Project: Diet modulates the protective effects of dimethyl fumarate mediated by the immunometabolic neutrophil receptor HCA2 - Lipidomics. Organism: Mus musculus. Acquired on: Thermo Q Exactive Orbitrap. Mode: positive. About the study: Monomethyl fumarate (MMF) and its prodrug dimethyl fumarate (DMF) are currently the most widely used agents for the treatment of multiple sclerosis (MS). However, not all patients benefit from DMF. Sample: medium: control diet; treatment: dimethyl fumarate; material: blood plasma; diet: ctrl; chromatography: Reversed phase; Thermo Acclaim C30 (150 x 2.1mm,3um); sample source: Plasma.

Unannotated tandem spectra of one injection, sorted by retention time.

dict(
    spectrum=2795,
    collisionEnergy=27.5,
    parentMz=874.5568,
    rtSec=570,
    mz=np.array([86.0966,91.9475,91.9537,146.9821,292.9176,293.7752,601.5228,623.5027,740.9372,747.4932]),
    intensity=np.array([0.183,0.173,0.750,0.865,0.116,0.136,0.280,1.000,0.161,0.296])
)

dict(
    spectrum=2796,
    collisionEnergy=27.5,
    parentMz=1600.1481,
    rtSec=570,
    mz=np.array([130.5168,143.6687,146.9816,154.4192,184.0740,255.4063,592.5309,775.5876,1375.7235]),
    intensity=np.array([0.039,0.040,0.184,0.042,1.000,0.053,0.113,0.081,0.088])
)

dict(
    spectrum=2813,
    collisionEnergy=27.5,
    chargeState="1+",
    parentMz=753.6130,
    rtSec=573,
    mz=np.array([86.0967,124.9999,184.0741]),
    intensity=np.array([0.033,0.011,1.000])
)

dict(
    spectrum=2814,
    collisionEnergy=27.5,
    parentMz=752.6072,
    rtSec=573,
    mz=np.array([86.0966,125.0003,184.0740]),
    intensity=np.array([0.036,0.010,1.000])
)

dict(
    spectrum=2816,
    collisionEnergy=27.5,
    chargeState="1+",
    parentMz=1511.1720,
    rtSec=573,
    mz=np.array([125.0002,184.0739,185.0782,198.0901,753.6169,758.5712]),
    intensity=np.array([0.033,1.000,0.014,0.017,0.019,0.025])
)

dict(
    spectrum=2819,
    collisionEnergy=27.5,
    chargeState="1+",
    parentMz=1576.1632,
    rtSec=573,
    mz=np.array([124.9999,184.0739,185.0785,198.0901,213.7541,279.1246,294.2516,592.0882,792.5944,871.5175]),
    intensity=np.array([0.027,1.000,0.013,0.014,0.011,0.011,0.013,0.014,0.030,0.016])
)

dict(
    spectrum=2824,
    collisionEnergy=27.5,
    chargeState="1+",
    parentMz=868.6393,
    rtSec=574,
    mz=np.array([71.1024,78.8748,86.0966,91.9515,104.1074,184.0740,245.9793,290.7362,309.2806,321.2405,344.2909,542.5343,643.7481,777.8158,819.5035]),
    intensity=np.array([0.027,0.029,0.052,0.140,0.031,1.000,0.030,0.033,0.033,0.038,0.030,0.032,0.033,0.035,0.037])
)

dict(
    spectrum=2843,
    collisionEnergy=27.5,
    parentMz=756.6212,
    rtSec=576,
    mz=np.array([60.0813,86.0966,87.1004,91.9510,125.0001,184.0740,185.0775,186.0784,187.0817]),
    intensity=np.array([0.011,0.041,0.011,0.015,0.015,1.000,0.358,0.278,0.033])
)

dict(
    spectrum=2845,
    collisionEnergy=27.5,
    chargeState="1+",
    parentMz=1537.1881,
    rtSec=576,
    mz=np.array([125.0002,184.0740,198.0899,753.6148,784.5869]),
    intensity=np.array([0.029,1.000,0.014,0.019,0.022])
)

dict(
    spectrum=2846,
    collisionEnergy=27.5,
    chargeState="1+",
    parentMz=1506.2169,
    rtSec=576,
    mz=np.array([125.0000,184.0739,198.0894,753.6161]),
    intensity=np.array([0.029,1.000,0.016,0.047])
)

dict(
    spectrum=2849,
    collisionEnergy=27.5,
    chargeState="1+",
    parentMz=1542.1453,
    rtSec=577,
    mz=np.array([125.0001,184.0739,185.0773,186.0784,198.0903,758.5737,784.5862]),
    intensity=np.array([0.029,1.000,0.018,0.012,0.017,0.014,0.018])
)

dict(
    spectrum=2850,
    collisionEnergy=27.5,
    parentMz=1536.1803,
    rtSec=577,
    mz=np.array([125.0002,184.0739,185.0773,198.0893,784.5859]),
    intensity=np.array([0.029,1.000,0.016,0.015,0.022])
)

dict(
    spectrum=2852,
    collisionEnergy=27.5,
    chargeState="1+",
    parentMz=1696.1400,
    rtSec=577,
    mz=np.array([124.9997,146.9817,184.0739,185.0772,309.3983,623.5021,624.5073,625.5269,748.5067,808.5923,809.5866,938.2210,979.6899]),
    intensity=np.array([0.038,0.012,1.000,0.040,0.013,0.015,0.020,0.016,0.014,0.034,0.014,0.012,0.012])
)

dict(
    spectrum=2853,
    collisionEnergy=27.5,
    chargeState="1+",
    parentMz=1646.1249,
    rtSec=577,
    mz=np.array([125.0000,161.7514,163.8488,184.0739,184.0980,185.0771,473.9443,525.1655,532.3224,758.5767,1024.5511]),
    intensity=np.array([0.027,0.010,0.014,1.000,0.017,0.072,0.018,0.017,0.021,0.018,0.023])
)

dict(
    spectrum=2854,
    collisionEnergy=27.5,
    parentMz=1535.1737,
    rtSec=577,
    mz=np.array([125.0002,135.3149,184.0739,185.0775,198.0900,203.7191,395.5272,753.6070,782.5570,1260.3873]),
    intensity=np.array([0.025,0.011,1.000,0.022,0.018,0.012,0.011,0.026,0.017,0.013])
)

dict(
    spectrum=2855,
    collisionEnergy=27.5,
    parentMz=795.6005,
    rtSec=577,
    mz=np.array([86.0968,87.0997,91.9513,104.1076,146.9823,184.0739,185.0778,186.0785]),
    intensity=np.array([0.047,0.014,0.111,0.014,0.015,1.000,0.253,0.177])
)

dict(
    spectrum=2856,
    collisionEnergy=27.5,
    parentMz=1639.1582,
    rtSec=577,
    mz=np.array([119.4930,125.0001,157.3603,173.5473,184.0739,200.3790,202.2410,244.2563,267.6750,284.9801,325.1027,421.9647,503.8492,675.0236,811.1071]),
    intensity=np.array([0.015,0.029,0.020,0.020,1.000,0.022,0.023,0.029,0.025,0.026,0.025,0.028,0.030,0.032,0.032])
)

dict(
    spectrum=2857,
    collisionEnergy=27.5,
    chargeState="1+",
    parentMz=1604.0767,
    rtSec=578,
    mz=np.array([125.0003,151.3065,174.3303,184.0739,185.0775,198.0889,210.6839,221.9231,265.2703,575.5052,576.5080,1072.9084,1199.5095,1526.4860]),
    intensity=np.array([0.038,0.017,0.017,1.000,0.076,0.026,0.018,0.017,0.021,0.232,0.177,0.028,0.033,0.029])
)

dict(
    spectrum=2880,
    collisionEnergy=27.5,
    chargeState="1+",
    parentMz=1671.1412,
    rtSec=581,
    mz=np.array([125.0002,184.0739,185.0775,784.5877]),
    intensity=np.array([0.039,1.000,0.039,0.022])
)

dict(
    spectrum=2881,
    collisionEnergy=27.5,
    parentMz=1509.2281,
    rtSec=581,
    mz=np.array([123.3383,125.0003,165.0941,184.0739,185.0777,186.0784,198.4526,198.7652,454.8389,596.3149,755.6102]),
    intensity=np.array([0.012,0.037,0.011,1.000,0.119,0.055,0.013,0.012,0.012,0.013,0.022])
)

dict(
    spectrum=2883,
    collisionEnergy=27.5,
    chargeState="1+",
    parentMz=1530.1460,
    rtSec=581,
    mz=np.array([119.4304,125.0007,146.9819,184.0739,185.0781,198.0905,455.7688,739.2050,746.5634,762.4144,784.5867,1134.3599]),
    intensity=np.array([0.014,0.026,0.016,1.000,0.026,0.020,0.016,0.014,0.016,0.016,0.031,0.016])
)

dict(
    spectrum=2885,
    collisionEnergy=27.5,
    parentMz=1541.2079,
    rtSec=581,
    mz=np.array([125.0004,142.0948,151.2247,184.0739,185.0775,186.0786,198.0896,220.2424,270.6678,275.5878,319.2064,623.5065,753.6089,791.9546,841.1385,958.3926,1120.9161,1491.1584]),
    intensity=np.array([0.024,0.012,0.011,1.000,0.141,0.049,0.014,0.011,0.014,0.011,0.012,0.013,0.013,0.014,0.014,0.012,0.015,0.014])
)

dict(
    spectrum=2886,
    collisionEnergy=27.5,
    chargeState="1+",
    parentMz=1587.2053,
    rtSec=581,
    mz=np.array([109.2835,118.1608,120.3466,122.1032,125.0000,125.8522,140.2413,153.4257,154.1022,161.5293,163.5019,184.0739,198.0900,467.1149,486.7634,504.2226,753.6129,1052.7598]),
    intensity=np.array([0.013,0.016,0.014,0.015,0.040,0.015,0.014,0.017,0.015,0.016,0.015,1.000,0.029,0.025,0.027,0.024,0.025,0.032])
)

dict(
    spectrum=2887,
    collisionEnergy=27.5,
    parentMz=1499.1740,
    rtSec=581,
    mz=np.array([124.9996,155.9506,158.8610,184.0739,234.0074,244.2722,457.9100,578.1130,746.5695,753.6075,775.4043,866.5672,1020.0628,1259.8241]),
    intensity=np.array([0.024,0.021,0.021,1.000,0.016,0.019,0.019,0.023,0.026,0.020,0.021,0.025,0.020,0.024])
)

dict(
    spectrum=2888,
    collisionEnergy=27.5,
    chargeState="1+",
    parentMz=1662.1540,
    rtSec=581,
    mz=np.array([126.7842,135.6753,146.9820,165.8513,170.7178,172.3256,184.0739,188.1320,247.4919,361.6031,385.2821,452.0280,456.3911,498.2504,514.9629,570.5522,571.5587,592.5291,593.5367,716.5261,717.5309,775.6011,776.6002,783.9195,829.3088,877.5021]),
    intensity=np.array([0.066,0.082,0.977,0.081,0.093,0.094,0.237,0.083,0.121,0.110,0.120,0.101,0.104,0.115,0.141,0.285,0.218,1.000,0.453,0.455,0.203,0.454,0.182,0.132,0.120,0.127])
)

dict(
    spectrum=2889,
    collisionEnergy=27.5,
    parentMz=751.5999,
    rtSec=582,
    mz=np.array([81.0702,86.0967,91.9539,184.0739,316.3580,387.2828,406.8047]),
    intensity=np.array([0.016,0.034,0.027,1.000,0.011,0.013,0.010])
)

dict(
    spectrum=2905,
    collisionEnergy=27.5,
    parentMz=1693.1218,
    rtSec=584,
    mz=np.array([142.5909,146.9822,155.8871,184.0739,206.4841,353.3412,586.9341,601.5212,622.4773,623.5025,624.0339,747.4933,806.5655]),
    intensity=np.array([0.049,0.416,0.054,0.343,0.054,0.063,0.072,0.212,0.092,1.000,0.081,0.446,0.523])
)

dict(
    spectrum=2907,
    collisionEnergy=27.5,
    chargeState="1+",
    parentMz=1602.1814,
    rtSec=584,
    mz=np.array([111.3447,146.9819,175.1101,184.0739,185.0786,406.1345,427.8612,451.5372,530.8835,623.5017,624.6268,962.3737,1376.7885,1443.2554]),
    intensity=np.array([0.021,0.074,0.024,1.000,0.028,0.032,0.032,0.033,0.033,0.082,0.040,0.048,0.042,0.042])
)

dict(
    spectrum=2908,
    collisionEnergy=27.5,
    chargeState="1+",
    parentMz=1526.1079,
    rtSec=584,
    mz=np.array([113.0485,125.0002,128.2050,184.0739,185.0766,340.3137,609.4525,644.6758]),
    intensity=np.array([0.015,0.032,0.015,1.000,0.034,0.016,0.017,0.015])
)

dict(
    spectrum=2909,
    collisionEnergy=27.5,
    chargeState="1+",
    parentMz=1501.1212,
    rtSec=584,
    mz=np.array([125.0007,127.4391,130.3000,139.6010,184.0739,536.6339,753.6143,941.2957,1100.7218,1118.3677,1308.1943,1442.5508]),
    intensity=np.array([0.021,0.020,0.021,0.020,1.000,0.030,0.031,0.026,0.026,0.023,0.030,0.027])
)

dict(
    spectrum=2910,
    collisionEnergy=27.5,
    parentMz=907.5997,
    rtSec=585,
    mz=np.array([89.0600,91.9474,91.9528,94.9508,185.1580,286.9911,288.2365,317.3935,499.6558]),
    intensity=np.array([0.356,0.320,1.000,0.283,0.347,0.564,0.328,0.320,0.336])
)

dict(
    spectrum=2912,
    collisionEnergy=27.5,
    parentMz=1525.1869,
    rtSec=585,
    mz=np.array([125.0000,169.6954,184.0739,184.0983,219.1886,263.2932,512.4005,628.3447,763.1238]),
    intensity=np.array([0.034,0.015,1.000,0.020,0.015,0.018,0.020,0.020,0.022])
)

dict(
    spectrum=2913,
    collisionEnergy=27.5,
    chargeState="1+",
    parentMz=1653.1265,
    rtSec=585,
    mz=np.array([119.5942,145.5757,146.9815,170.2563,171.0264,177.0875,183.7738,184.0738,198.9748,232.7860,246.9660,263.2033,268.6113,330.7347,331.0961,369.7646,641.2283,763.0427]),
    intensity=np.array([0.048,0.048,0.090,0.054,0.048,0.050,0.054,1.000,0.050,0.069,0.062,0.061,0.069,0.076,0.070,0.075,0.082,0.088])
)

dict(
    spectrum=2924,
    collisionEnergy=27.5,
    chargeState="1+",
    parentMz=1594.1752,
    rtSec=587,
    mz=np.array([124.9998,146.9818,184.0738,185.0771,198.0897,277.2007,784.5790,810.6068,1033.4978,1316.8582]),
    intensity=np.array([0.024,0.031,1.000,0.029,0.013,0.010,0.026,0.017,0.016,0.015])
)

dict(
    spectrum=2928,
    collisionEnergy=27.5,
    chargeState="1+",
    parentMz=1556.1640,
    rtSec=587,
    mz=np.array([146.9824,165.1254,184.0739,185.0779,198.0891,198.9427,238.5616,247.4251,434.8571,623.5073,784.5854,806.5859,1175.4509]),
    intensity=np.array([0.019,0.015,1.000,0.018,0.020,0.015,0.015,0.016,0.019,0.024,0.029,0.024,0.026])
)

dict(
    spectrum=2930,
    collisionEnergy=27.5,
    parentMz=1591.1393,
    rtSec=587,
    mz=np.array([138.9620,146.9821,184.0738,198.0897,244.5721,260.9107,294.9203,601.5185,602.5269,623.5016,624.5054,635.5031,647.4835,649.5187,747.5036,748.4986,776.0425,806.5712,807.5721,1373.8506]),
    intensity=np.array([0.040,0.527,1.000,0.075,0.064,0.056,0.064,0.100,0.086,0.677,0.445,0.094,0.074,0.077,0.195,0.152,0.077,0.178,0.104,0.092])
)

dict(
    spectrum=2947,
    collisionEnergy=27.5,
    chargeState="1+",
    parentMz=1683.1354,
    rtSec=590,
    mz=np.array([122.0856,124.9994,126.2275,138.8084,146.9817,184.0738,299.4447,327.6210,623.5067,635.5032,636.5093,990.4926]),
    intensity=np.array([0.041,0.062,0.042,0.049,0.216,1.000,0.072,0.074,0.181,0.260,0.178,0.116])
)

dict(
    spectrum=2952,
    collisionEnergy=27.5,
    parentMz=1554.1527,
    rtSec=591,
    mz=np.array([115.1719,146.9821,155.3170,157.7040,184.0739,248.7695,388.6368,419.7298,623.5051,758.5797,1473.6876]),
    intensity=np.array([0.021,0.034,0.025,0.028,1.000,0.037,0.047,0.041,0.053,0.048,0.057])
)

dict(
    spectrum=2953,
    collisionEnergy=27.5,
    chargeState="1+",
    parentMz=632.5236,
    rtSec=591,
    mz=np.array([59.3993,86.4324,87.4591,91.9505,125.0870,140.4431,594.4783]),
    intensity=np.array([0.178,0.228,0.214,1.000,0.232,0.196,0.250])
)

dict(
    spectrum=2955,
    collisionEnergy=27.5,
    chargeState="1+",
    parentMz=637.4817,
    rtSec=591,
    mz=np.array([91.9490,91.9551,438.6710,637.4818]),
    intensity=np.array([0.193,0.121,0.078,1.000])
)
